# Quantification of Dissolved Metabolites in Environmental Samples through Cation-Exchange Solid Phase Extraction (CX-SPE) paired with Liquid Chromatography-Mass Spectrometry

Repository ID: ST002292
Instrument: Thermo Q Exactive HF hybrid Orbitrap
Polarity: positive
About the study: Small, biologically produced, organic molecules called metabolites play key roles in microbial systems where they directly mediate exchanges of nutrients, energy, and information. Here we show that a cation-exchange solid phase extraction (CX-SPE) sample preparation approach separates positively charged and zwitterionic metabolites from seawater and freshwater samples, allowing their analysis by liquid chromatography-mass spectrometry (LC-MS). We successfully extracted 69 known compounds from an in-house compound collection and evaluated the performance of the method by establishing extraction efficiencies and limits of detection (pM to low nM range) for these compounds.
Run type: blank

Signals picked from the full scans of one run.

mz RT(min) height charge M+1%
322.906 16.16 1.5e4 - -
216.954 16.18 1.7e4 - -
115.051 16.20 1.5e4 - -
275.994 16.23 1.5e4 - -
128.071 16.24 1.5e4 - -
105.045 16.28 5.3e4 - -
117.103 16.28 1.8e4 - -
357.927 16.28 1.6e4 - -
102.075 16.28 1.6e4 - -
94.546 16.28 1.5e4 - -
256.934 16.29 1.8e4 - -
336.326 16.29 1.6e4 - -
212.075 16.31 3.5e4 - -
317.935 16.31 1.6e4 - -
376.929 16.36 1.8e4 - -
453.874 16.36 1.7e4 - -
241.991 16.36 1.6e4 - -
134.071 16.36 1.6e4 - -
164.107 16.36 1.6e4 - -
346.982 16.37 4.3e4 - -
144.077 16.37 1.8e4 - -
259.964 16.37 1.8e4 - -
213.094 16.37 1.6e4 - -
284.921 16.37 1.5e4 - -
397.398 16.37 1.5e4 - -
198.124 16.39 1.6e4 - -
375.903 16.45 2.3e4 - -
198.017 16.48 3.1e4 - -
415.212 16.48 1.8e4 - -
126.970 16.52 1.7e4 - -
477.873 16.52 1.7e4 - -
154.097 16.57 1.6e4 - -
317.935 16.58 1.6e4 - -
95.044 16.60 1.8e4 - -
300.898 16.60 1.5e4 - -
258.967 16.61 1.8e4 - -
431.892 16.61 1.6e4 - -
460.863 16.61 1.5e4 - -
180.109 16.65 1.5e4 - -
273.960 16.66 8.3e4 - -
334.961 16.66 2.3e4 - -
292.014 16.66 1.7e4 - -
370.982 16.68 4.6e4 - -
453.874 16.68 1.6e4 - -
516.858 16.68 1.6e4 - -
445.383 16.68 1.5e4 - -
136.062 16.68 1.4e4 - -
184.961 16.68 1.4e4 - -
148.112 16.68 1.4e4 - -
134.118 16.69 1.7e4 - -
186.046 16.69 1.7e4 - -
258.981 16.76 1.8e4 - -
121.019 16.79 2.7e4 - -
157.097 16.79 1.4e4 - -
133.097 16.84 2.8e4 - -
373.946 16.86 3.1e4 - -
437.897 16.86 1.6e4 - -
297.926 16.86 1.5e4 - -
154.097 16.87 1.6e4 - -
82.538 16.89 1.6e4 - -
95.044 16.89 1.5e4 - -
223.992 16.89 1.5e4 - -
560.822 16.95 1.5e4 - -
112.062 16.97 7.0e4 - -
70.041 16.97 2.2e4 - -
97.051 16.97 1.9e4 - -
144.081 16.97 1.6e4 - -
108.045 16.98 1.9e4 - -
209.154 16.98 1.5e4 - -
186.046 16.98 1.5e4 - -
91.095 17.02 1.5e4 - -
166.971 17.02 1.4e4 - -
121.019 17.05 2.4e4 - -
117.103 17.08 1.5e4 - -
121.019 17.14 2.7e4 - -
222.996 17.14 2.4e4 - -
215.089 17.21 2.3e4 - -
206.943 17.26 1.6e4 - -
477.873 17.27 2.0e4 - -
239.149 17.27 1.5e4 - -
397.398 17.27 1.5e4 - -
337.940 17.27 1.5e4 - -
282.981 17.29 1.6e4 - -
213.094 17.29 1.5e4 - -
157.029 17.30 1.5e4 - -
322.906 17.32 1.7e4 - -
91.095 17.32 1.6e4 - -
227.117 17.35 1.5e4 - -
312.276 17.37 1.5e4 - -
365.207 17.42 1.7e4 - -
144.113 17.42 1.5e4 - -
222.021 17.47 2.7e4 - -
121.019 17.47 2.0e4 - -
304.946 17.47 1.6e4 - -
285.229 17.47 1.5e4 - -
88.022 17.47 1.5e4 - -
412.390 17.48 1.5e4 - -
560.823 17.50 1.5e4 - -
130.098 17.53 1.6e4 - -
212.033 17.53 1.5e4 - -
139.087 17.55 2.1e4 - -
406.888 17.55 1.5e4 - -
204.913 17.56 1.7e4 - -
526.834 17.56 1.6e4 - -
115.123 17.58 2.3e4 - -
257.982 17.58 1.8e4 - -
293.934 17.58 1.6e4 - -
122.060 17.58 1.5e4 - -
70.041 17.59 2.6e4 - -
159.022 17.59 2.0e4 - -
82.538 17.59 1.5e4 - -
70.066 17.61 9.5e4 - -
112.062 17.61 7.5e4 - -
96.056 17.61 6.6e4 - -
85.051 17.61 2.1e4 - -
97.051 17.61 2.1e4 - -
144.081 17.61 2.1e4 - -
108.081 17.61 1.7e4 - -
135.067 17.61 1.6e4 - -
120.056 17.63 3.7e4 - -
108.045 17.63 1.8e4 - -
313.176 17.63 1.8e4 - -
191.018 17.63 1.7e4 - -
156.975 17.63 1.7e4 - -
106.066 17.63 1.6e4 - -
134.118 17.63 1.5e4 - -
212.074 17.64 6.7e4 - -
120.081 17.64 1.8e4 - -
690.796 17.64 1.7e4 - -
89.060 17.64 1.5e4 - -
516.858 17.66 1.9e4 - -
134.071 17.66 1.9e4 - -
121.019 17.67 2.9e4 - -
298.960 17.67 2.5e4 - -
186.046 17.67 1.6e4 - -
259.964 17.69 2.1e4 - -
144.024 17.71 1.6e4 - -
447.347 17.71 1.4e4 - -
163.075 17.72 1.6e4 - -
317.947 17.72 1.4e4 - -
148.112 17.74 1.6e4 - -
262.939 17.74 1.6e4 - -
189.020 17.75 3.5e4 - -
173.071 17.75 1.5e4 - -
180.109 17.77 1.8e4 - -
137.071 17.78 1.6e4 - -
126.092 17.78 1.6e4 - -
198.149 17.80 1.6e4 - -
95.044 17.80 1.6e4 - -
163.012 17.80 1.6e4 - -
293.934 17.80 1.5e4 - -
449.338 17.82 3.3e4 - -
99.092 17.82 1.9e4 - -
690.796 17.82 1.6e4 - -
163.054 17.82 1.5e4 - -
206.046 17.83 1.5e4 - -
178.014 17.83 1.4e4 - -
412.390 17.85 1.7e4 - -
276.933 17.85 1.7e4 - -
142.086 17.87 1.8e4 - -
352.971 17.87 1.5e4 - -
176.139 17.88 1.6e4 - -
656.809 17.88 1.5e4 - -
251.978 17.91 6.7e4 - -
139.050 17.91 1.6e4 - -
297.926 17.93 1.8e4 - -
142.123 17.94 2.0e4 - -
97.065 17.94 1.5e4 - -
150.103 17.94 1.4e4 - -
494.850 17.96 2.8e4 - -
216.096 17.96 2.2e4 - -
573.821 17.96 1.7e4 - -
810.742 17.96 1.7e4 - -
560.822 17.96 1.5e4 - -
142.996 17.96 1.5e4 - -
181.034 17.98 8.6e4 - -
359.921 17.98 1.7e4 - -
245.020 17.98 1.5e4 - -
252.138 17.98 1.5e4 - -
311.945 17.99 6.6e4 - -
517.865 18.03 2.3e4 - -
246.243 18.07 1.8e4 - -
76.076 18.07 1.7e4 - -
154.098 18.07 1.7e4 - -
275.994 18.07 1.6e4 - -
810.743 18.12 1.7e4 - -
406.888 18.12 1.7e4 - -
285.229 18.14 1.8e4 - -
191.018 18.14 1.5e4 - -
452.322 18.17 1.6e4 - -
199.005 18.18 2.7e4 - -
431.892 18.18 1.8e4 - -
276.933 18.18 1.7e4 - -
252.138 18.18 1.6e4 - -
315.929 18.18 1.4e4 - -
163.054 18.22 1.5e4 - -
400.883 18.25 3.1e4 - -
170.118 18.25 1.7e4 - -
82.538 18.25 1.6e4 - -
277.958 18.27 4.1e4 - -
